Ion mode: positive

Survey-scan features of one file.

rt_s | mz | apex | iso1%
456 | 301.238 | 7.5e1 | -
456 | 159.116 | 5.7e1 | -
456 | 369.178 | 4.9e1 | -
456 | 851.484 | 4.2e1 | -
456 | 135.117 | 3.4e1 | -
456 | 133.102 | 3.1e1 | -
456 | 1097.450 | 2.8e1 | -
457 | 177.126 | 6.3e1 | -
457 | 171.101 | 3.3e1 | -
457 | 882.414 | 3.2e1 | -
457 | 482.282 | 3.0e1 | -
457 | 463.282 | 2.0e1 | -
457 | 449.240 | 1.7e1 | -
457 | 521.274 | 2.3e1 | -
457 | 852.468 | 2.0e1 | -
458 | 594.219 | 1.6e1 | -
459 | 141.965 | 4.2e1 | -
459 | 158.005 | 2.5e1 | -
459 | 102.016 | 1.5e1 | -
460 | 135.081 | 1.4e1 | -
461 | 598.275 | 1.6e1 | -
461 | 180.147 | 5.8e1 | -
462 | 453.249 | 5.8e1 | -
462 | 119.089 | 3.4e1 | -
462 | 133.102 | 2.7e1 | -
462 | 123.083 | 1.4e1 | -
462 | 271.075 | 7.5e1 | -
462 | 237.138 | 3.8e1 | -
462 | 137.133 | 3.3e1 | -
462 | 135.119 | 2.4e1 | -
462 | 227.113 | 2.1e1 | -
462 | 121.105 | 1.9e1 | -
462 | 109.105 | 1.3e1 | -
464 | 115.969 | 1.5e1 | -
465 | 130.010 | 1.8e1 | -
465 | 139.989 | 1.4e1 | -
466 | 186.958 | 4.5e1 | -
466 | 156.972 | 1.3e1 | -
467 | 154.987 | 1.7e1 | -
467 | 100.511 | 1.3e1 | -
